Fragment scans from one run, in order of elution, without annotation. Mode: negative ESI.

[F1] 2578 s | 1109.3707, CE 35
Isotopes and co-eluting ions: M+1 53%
551.293 / 391 | 653.317 / 556 | 771.613 / 132 | 933.655 / 864 |
947.549 / 313 | 1065.093 / 491 | 1087.662 / 999 | 1091.733 / 507

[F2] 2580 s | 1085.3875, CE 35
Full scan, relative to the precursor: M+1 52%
314.901 / 49 | 445.052 / 291 | 505.097 / 87 | 583.065 / 175 |
613.569 / 262 | 615.488 / 147 | 649.904 / 65 | 654.792 / 100 |
707.495 / 40 | 721.448 / 175 | 762.124 / 57 | 923.498 / 65 |
929.522 / 27 | 935.212 / 48 | 941.524 / 129 | 959.302 / 30 |
966.321 / 53 | 1005.321 / 89 | 1025.308 / 43 | 1039.187 / 72 |
1041.117 / 37 | 1048.980 / 999 | 1049.585 / 133 | 1053.668 / 45 |
1067.688 / 43

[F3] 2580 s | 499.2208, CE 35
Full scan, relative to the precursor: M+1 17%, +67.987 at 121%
175.096 / 31 | 202.049 / 28 | 202.988 / 88 | 206.107 / 35 |
213.138 / 96 | 233.189 / 71 | 271.133 / 123 | 275.180 / 59 |
293.166 / 140 | 303.284 / 128 | 306.046 / 65 | 315.986 / 36 |
322.982 / 21 | 334.922 / 42 | 355.298 / 35 | 366.318 / 94 |
374.283 / 35 | 375.443 / 118 | 379.289 / 82 | 392.460 / 87 |
395.192 / 52 | 409.299 / 33 | 411.349 / 32 | 413.437 / 230 |
428.242 / 57 | 436.431 / 144 | 438.932 / 34 | 453.252 / 782 |
455.321 / 999 | 456.853 / 65 | 461.292 / 158 | 463.325 / 246 |
469.256 / 81 | 471.286 / 45 | 479.484 / 187 | 481.307 / 128

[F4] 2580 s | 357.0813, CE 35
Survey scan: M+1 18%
119.065 / 26 | 122.870 / 781 | 135.125 / 30 | 140.964 / 69 |
146.148 / 21 | 147.079 / 37 | 150.914 / 28 | 160.965 / 43 |
169.064 / 113 | 171.019 / 120 | 189.112 / 999 | 194.074 / 24 |
195.015 / 51 | 207.109 / 278 | 213.092 / 322 | 225.144 / 297 |
233.113 / 69 | 269.032 / 71 | 313.110 / 34 | 326.688 / 27 |
338.218 / 29 | 339.152 / 113

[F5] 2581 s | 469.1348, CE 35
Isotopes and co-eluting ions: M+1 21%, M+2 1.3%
161.043 / 67 | 305.115 / 43 | 325.144 / 999 | 326.178 / 203 |
367.178 / 122 | 368.238 / 29 | 407.276 / 22 | 425.119 / 34

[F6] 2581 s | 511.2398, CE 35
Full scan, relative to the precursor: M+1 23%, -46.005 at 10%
155.017 / 33 | 156.989 / 60 | 160.923 / 47 | 174.956 / 70 |
193.140 / 22 | 202.050 / 26 | 213.176 / 127 | 227.120 / 70 |
335.380 / 217 | 347.091 / 43 | 349.374 / 92 | 379.364 / 63 |
393.384 / 68 | 405.273 / 50 | 431.234 / 107 | 451.461 / 102 |
464.486 / 259 | 465.310 / 999 | 466.261 / 109 | 467.313 / 50 |
475.460 / 53 | 492.314 / 41 | 493.339 / 322

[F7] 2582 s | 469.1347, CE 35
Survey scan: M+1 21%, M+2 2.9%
161.019 / 67 | 305.140 / 35 | 325.132 / 999 | 326.208 / 144 |
367.143 / 110 | 368.163 / 20 | 407.209 / 28 | 425.237 / 27

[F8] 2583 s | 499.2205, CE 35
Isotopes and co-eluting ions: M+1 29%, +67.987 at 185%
145.004 / 241 | 148.959 / 159 | 156.946 / 175 | 163.014 / 270 |
173.158 / 107 | 199.204 / 106 | 228.920 / 86 | 241.123 / 117 |
242.958 / 68 | 252.983 / 194 | 319.028 / 124 | 328.244 / 75 |
335.024 / 156 | 337.063 / 252 | 347.228 / 75 | 367.344 / 260 |
381.154 / 102 | 397.275 / 144 | 408.817 / 78 | 411.211 / 169 |
413.297 / 240 | 425.315 / 223 | 427.296 / 130 | 439.324 / 70 |
453.337 / 999 | 454.867 / 519 | 455.501 / 855 | 456.245 / 142 |
457.291 / 183 | 458.272 / 403 | 461.396 / 363 | 463.251 / 431 |
471.135 / 116 | 479.280 / 233 | 481.252 / 768 | 484.364 / 140

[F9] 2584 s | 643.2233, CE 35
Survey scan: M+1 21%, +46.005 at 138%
300.994 / 30 | 373.248 / 67 | 406.336 / 46 | 433.306 / 22 |
448.443 / 41 | 463.382 / 38 | 465.344 / 293 | 466.371 / 999 |
467.445 / 158 | 498.372 / 34 | 511.299 / 27 | 545.276 / 27 |
555.439 / 37 | 562.654 / 26 | 579.368 / 26 | 580.513 / 27 |
582.412 / 59 | 583.528 / 26 | 599.438 / 26 | 624.388 / 214 |
625.315 / 94

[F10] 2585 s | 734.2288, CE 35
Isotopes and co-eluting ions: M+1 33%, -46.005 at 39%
270.001 / 130 | 270.946 / 369 | 272.140 / 124 | 335.261 / 176 |
382.007 / 138 | 397.068 / 191 | 412.827 / 158 | 463.272 / 163 |
466.714 / 133 | 514.453 / 129 | 557.317 / 142 | 560.177 / 985 |
564.991 / 494 | 565.841 / 957 | 567.162 / 147 | 573.307 / 149 |
574.512 / 362 | 608.356 / 123 | 615.433 / 242 | 617.527 / 113 |
621.481 / 133 | 644.387 / 205 | 649.331 / 166 | 650.293 / 130 |
653.440 / 112 | 657.305 / 128 | 673.674 / 136 | 674.387 / 170 |
686.375 / 111 | 688.226 / 259 | 689.781 / 162 | 691.438 / 238 |
693.758 / 166 | 702.512 / 289 | 717.420 / 440 | 718.276 / 999

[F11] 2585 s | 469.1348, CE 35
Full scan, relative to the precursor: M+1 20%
160.996 / 46 | 305.115 / 29 | 325.108 / 999 | 326.140 / 168 |
367.142 / 97 | 368.202 / 22 | 425.211 / 30

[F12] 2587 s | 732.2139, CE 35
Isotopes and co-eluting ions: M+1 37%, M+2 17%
269.136 / 615 | 462.263 / 223 | 545.309 / 339 | 563.318 / 981 |
605.252 / 999 | 714.340 / 20

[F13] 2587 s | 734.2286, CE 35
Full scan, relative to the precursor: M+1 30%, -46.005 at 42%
259.006 / 80 | 269.139 / 152 | 270.220 / 127 | 271.333 / 156 |
272.145 / 104 | 283.151 / 87 | 464.786 / 106 | 485.414 / 95 |
512.410 / 126 | 513.220 / 113 | 547.400 / 151 | 548.240 / 134 |
559.264 / 138 | 560.368 / 146 | 564.362 / 77 | 565.291 / 200 |
566.347 / 555 | 573.165 / 162 | 574.172 / 168 | 579.279 / 251 |
600.425 / 151 | 607.252 / 396 | 608.240 / 806 | 609.484 / 178 |
613.710 / 138 | 615.120 / 198 | 615.970 / 91 | 649.412 / 167 |
651.505 / 81 | 654.655 / 280 | 675.467 / 237 | 691.583 / 198 |
692.444 / 183 | 699.362 / 79 | 706.208 / 113 | 718.081 / 999

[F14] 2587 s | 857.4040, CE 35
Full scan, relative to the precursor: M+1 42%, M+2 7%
357.421 / 80 | 501.492 / 58 | 519.427 / 159 | 592.440 / 59 |
610.379 / 43 | 663.435 / 36 | 677.594 / 45 | 679.552 / 38 |
681.496 / 332 | 682.293 / 102 | 683.332 / 36 | 699.517 / 52 |
700.406 / 209 | 701.478 / 82 | 722.413 / 24 | 766.485 / 34 |
767.450 / 25 | 795.492 / 35 | 796.350 / 22 | 797.420 / 29 |
821.466 / 52 | 827.446 / 30 | 839.391 / 999

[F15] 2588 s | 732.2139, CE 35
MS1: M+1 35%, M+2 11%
269.129 / 552 | 462.312 / 202 | 545.239 / 286 | 563.251 / 901 |
605.242 / 999 | 713.760 / 23

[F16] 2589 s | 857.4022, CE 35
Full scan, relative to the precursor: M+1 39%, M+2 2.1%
357.435 / 58 | 501.429 / 47 | 519.340 / 166 | 592.314 / 81 |
593.333 / 26 | 610.381 / 26 | 611.535 / 21 | 663.451 / 28 |
677.429 / 24 | 679.401 / 36 | 681.475 / 400 | 682.354 / 104 |
683.392 / 53 | 699.682 / 57 | 700.510 / 206 | 701.460 / 71 |
748.622 / 20 | 766.360 / 27 | 777.461 / 27 | 795.344 / 22 |
797.440 / 28 | 813.376 / 29 | 821.593 / 56 | 827.583 / 28 |
838.385 / 80 | 839.447 / 999

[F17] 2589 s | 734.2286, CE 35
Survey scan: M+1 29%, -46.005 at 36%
269.088 / 543 | 270.242 / 135 | 272.247 / 170 | 448.415 / 117 |
465.281 / 137 | 488.269 / 256 | 530.453 / 146 | 533.391 / 127 |
547.228 / 145 | 548.306 / 313 | 559.797 / 114 | 560.460 / 440 |
564.242 / 99 | 565.478 / 426 | 566.296 / 717 | 567.422 / 147 |
602.799 / 142 | 603.579 / 184 | 606.735 / 210 | 607.496 / 213 |
608.427 / 999 | 609.506 / 193 | 613.408 / 190 | 615.456 / 211 |
616.559 / 147 | 619.124 / 160 | 645.567 / 130 | 647.647 / 188 |
648.588 / 118 | 649.317 / 224 | 650.580 / 104 | 691.651 / 292 |
692.628 / 179 | 713.914 / 275 | 717.553 / 645 | 718.422 / 487

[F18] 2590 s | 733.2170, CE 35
269.117 / 669 | 270.192 / 306 | 311.064 / 21 | 462.262 / 184 |
463.250 / 157 | 545.265 / 180 | 546.226 / 296 | 563.246 / 672 |
564.251 / 880 | 605.263 / 521 | 606.231 / 999 | 714.631 / 23 |
715.405 / 35

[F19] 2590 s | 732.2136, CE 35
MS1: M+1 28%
269.072 / 575 | 311.181 / 24 | 462.357 / 226 | 473.433 / 24 |
545.278 / 349 | 563.259 / 999 | 605.310 / 935

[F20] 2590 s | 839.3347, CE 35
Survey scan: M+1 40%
682.439 / 22 | 747.407 / 271 | 779.369 / 568 | 789.410 / 87 |
807.403 / 999 | 821.401 / 120

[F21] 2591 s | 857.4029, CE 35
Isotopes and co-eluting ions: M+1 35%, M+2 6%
357.359 / 59 | 483.209 / 23 | 501.399 / 67 | 519.355 / 259 |
592.352 / 119 | 593.268 / 24 | 610.282 / 21 | 611.322 / 22 |
622.227 / 22 | 623.587 / 21 | 663.592 / 28 | 664.424 / 34 |
677.510 / 97 | 679.565 / 58 | 681.476 / 600 | 682.321 / 142 |
683.329 / 43 | 695.447 / 62 | 699.359 / 59 | 700.391 / 352 |
701.335 / 87 | 721.588 / 24 | 764.807 / 21 | 766.532 / 31 |
767.367 / 24 | 777.710 / 67 | 795.547 / 51 | 796.467 / 61 |
797.610 / 72 | 821.470 / 73 | 827.503 / 51 | 838.999 / 393 |
839.608 / 999 | 840.562 / 47

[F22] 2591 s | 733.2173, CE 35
269.083 / 764 | 270.158 / 180 | 462.300 / 241 | 463.351 / 84 |
473.211 / 21 | 545.276 / 378 | 546.357 / 181 | 563.260 / 992 |
564.339 / 620 | 605.227 / 999 | 606.254 / 600 | 715.395 / 35

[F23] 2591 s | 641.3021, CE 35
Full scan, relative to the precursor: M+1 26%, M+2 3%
405.383 / 27 | 447.392 / 69 | 465.390 / 999 | 579.408 / 65 |
581.536 / 48 | 623.400 / 162

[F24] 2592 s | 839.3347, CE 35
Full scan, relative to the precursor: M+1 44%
682.368 / 26 | 747.482 / 254 | 779.359 / 590 | 789.394 / 98 |
807.413 / 999 | 821.337 / 117

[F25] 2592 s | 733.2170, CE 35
269.110 / 776 | 270.106 / 277 | 310.971 / 23 | 462.259 / 290 |
463.249 / 150 | 545.227 / 331 | 546.260 / 315 | 563.280 / 978 |
564.253 / 793 | 605.242 / 999 | 606.273 / 970 | 714.339 / 37 |
715.410 / 32

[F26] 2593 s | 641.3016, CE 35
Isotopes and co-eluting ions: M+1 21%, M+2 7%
405.400 / 32 | 447.442 / 68 | 465.340 / 999 | 579.490 / 46 |
581.432 / 53 | 623.397 / 157

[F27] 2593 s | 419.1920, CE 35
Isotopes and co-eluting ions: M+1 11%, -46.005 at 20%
155.102 / 32 | 186.810 / 66 | 197.194 / 89 | 199.009 / 37 |
199.980 / 51 | 204.199 / 32 | 207.901 / 67 | 235.915 / 531 |
237.280 / 91 | 241.164 / 247 | 253.206 / 32 | 255.117 / 52 |
257.193 / 58 | 263.046 / 73 | 287.354 / 58 | 295.224 / 66 |
307.023 / 27 | 309.241 / 56 | 313.022 / 68 | 327.377 / 57 |
331.017 / 129 | 336.984 / 80 | 339.121 / 53 | 343.103 / 246 |
344.204 / 68 | 345.354 / 88 | 357.384 / 107 | 364.995 / 191 |
375.283 / 297 | 376.400 / 33 | 377.363 / 480 | 386.933 / 92 |
392.458 / 76 | 400.241 / 76 | 401.247 / 999

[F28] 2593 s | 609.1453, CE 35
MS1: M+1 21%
271.086 / 999 | 300.099 / 49 | 301.131 / 47 | 315.151 / 107 |
337.235 / 54 | 433.195 / 290 | 547.331 / 112 | 549.505 / 27 |
565.247 / 42 | 590.424 / 28 | 591.303 / 186

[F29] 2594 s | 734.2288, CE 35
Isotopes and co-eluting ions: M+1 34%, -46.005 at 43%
269.147 / 619 | 270.124 / 342 | 271.189 / 89 | 311.127 / 33 |
462.311 / 100 | 463.302 / 225 | 464.341 / 54 | 474.294 / 43 |
545.278 / 138 | 546.258 / 330 | 547.253 / 156 | 563.256 / 300 |
564.289 / 939 | 565.363 / 430 | 605.265 / 244 | 606.258 / 999 |
607.249 / 578 | 689.424 / 22 | 690.108 / 38 | 715.243 / 47 |
716.298 / 71

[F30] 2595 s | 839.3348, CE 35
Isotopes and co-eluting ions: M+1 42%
682.353 / 21 | 747.409 / 246 | 779.357 / 590 | 789.490 / 96 |
795.562 / 21 | 807.415 / 999 | 821.303 / 117

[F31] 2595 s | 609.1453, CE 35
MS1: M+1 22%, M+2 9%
271.053 / 999 | 300.156 / 45 | 301.100 / 64 | 315.179 / 123 |
337.171 / 47 | 433.196 / 318 | 547.258 / 106 | 549.394 / 22 |
565.402 / 26 | 590.763 / 72 | 591.454 / 169

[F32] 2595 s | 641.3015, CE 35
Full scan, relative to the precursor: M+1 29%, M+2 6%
405.270 / 23 | 447.354 / 62 | 465.386 / 999 | 579.448 / 58 |
581.384 / 65 | 623.320 / 127

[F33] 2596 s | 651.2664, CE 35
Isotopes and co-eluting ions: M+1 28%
341.243 / 63 | 358.216 / 64 | 569.265 / 20 | 573.390 / 123 |
579.365 / 24 | 591.366 / 139 | 597.384 / 45 | 603.270 / 58 |
615.248 / 323 | 621.442 / 85 | 633.289 / 999

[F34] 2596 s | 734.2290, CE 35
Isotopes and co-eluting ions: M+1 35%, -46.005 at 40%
211.208 / 23 | 224.833 / 31 | 269.082 / 723 | 270.151 / 474 |
271.146 / 191 | 331.273 / 35 | 349.049 / 25 | 417.254 / 79 |
432.399 / 41 | 462.289 / 150 | 463.295 / 309 | 464.292 / 143 |
505.817 / 33 | 545.400 / 203 | 546.254 / 418 | 547.318 / 361 |
563.378 / 529 | 564.272 / 959 | 565.281 / 926 | 571.132 / 85 |
605.208 / 291 | 606.226 / 944 | 607.267 / 999 | 613.327 / 46 |
628.490 / 27 | 644.356 / 45 | 647.405 / 20 | 648.204 / 32 |
672.953 / 51 | 688.315 / 26 | 689.811 / 70 | 690.460 / 46 |
698.359 / 22 | 715.362 / 95 | 716.417 / 100

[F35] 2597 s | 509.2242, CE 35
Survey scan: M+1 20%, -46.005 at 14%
347.376 / 27 | 449.431 / 33 | 463.280 / 999 | 465.263 / 42 |
473.287 / 25 | 490.438 / 23 | 491.410 / 59

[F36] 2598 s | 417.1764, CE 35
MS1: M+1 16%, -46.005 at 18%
151.902 / 72 | 163.122 / 22 | 179.117 / 39 | 187.002 / 90 |
212.204 / 28 | 212.966 / 195 | 216.895 / 98 | 221.024 / 53 |
223.064 / 53 | 237.093 / 204 | 238.917 / 71 | 244.007 / 76 |
244.903 / 64 | 248.979 / 43 | 255.046 / 107 | 260.879 / 80 |
282.216 / 71 | 293.075 / 86 | 296.818 / 60 | 306.088 / 42 |
333.175 / 61 | 337.193 / 93 | 341.371 / 35 | 343.335 / 136 |
345.039 / 93 | 355.343 / 26 | 357.044 / 37 | 363.434 / 64 |
370.854 / 196 | 373.110 / 999 | 385.365 / 215 | 389.109 / 48 |
390.423 / 72 | 397.348 / 63 | 399.370 / 510

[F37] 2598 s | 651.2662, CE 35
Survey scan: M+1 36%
341.268 / 25 | 358.269 / 61 | 561.449 / 24 | 569.270 / 29 |
573.352 / 108 | 579.470 / 49 | 591.359 / 104 | 597.333 / 59 |
603.452 / 40 | 615.320 / 293 | 621.392 / 52 | 633.418 / 999

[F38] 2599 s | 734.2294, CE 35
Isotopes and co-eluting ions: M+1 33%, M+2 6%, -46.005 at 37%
269.071 / 593 | 270.050 / 456 | 271.134 / 141 | 294.162 / 29 |
325.139 / 36 | 417.281 / 37 | 462.168 / 190 | 463.272 / 203 |
464.414 / 94 | 491.294 / 37 | 541.285 / 31 | 545.420 / 161 |
546.300 / 378 | 547.354 / 238 | 553.333 / 58 | 558.437 / 56 |
563.251 / 456 | 564.276 / 999 | 565.268 / 590 | 601.040 / 28 |
605.342 / 290 | 606.282 / 980 | 607.365 / 785 | 613.568 / 31 |
614.409 / 47 | 647.341 / 110 | 648.248 / 33 | 673.629 / 36 |
688.184 / 101 | 690.401 / 89 | 697.492 / 41 | 701.382 / 35 |
702.414 / 28 | 704.420 / 32 | 715.263 / 142 | 716.273 / 100

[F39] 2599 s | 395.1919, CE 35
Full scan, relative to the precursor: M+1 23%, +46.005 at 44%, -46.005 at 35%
161.008 / 88 | 233.078 / 31 | 263.221 / 999 | 280.947 / 21 |
333.254 / 33 | 351.065 / 37 | 377.345 / 63

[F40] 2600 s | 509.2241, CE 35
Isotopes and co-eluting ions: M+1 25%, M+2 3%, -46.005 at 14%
449.424 / 43 | 463.303 / 999 | 465.265 / 44 | 473.250 / 42 |
490.488 / 60 | 491.480 / 59

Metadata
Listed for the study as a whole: Petroselinum crispum, blank sample
Mass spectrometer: LTQ-FT (Thermo Fisher Scientific)
Sample: organism: Petroselinum crispum; cultivar: Paramount; tissue: shoot; treatment: cultivation shelf grown, 34S labeled
Study: LC-MS analysis of parsley
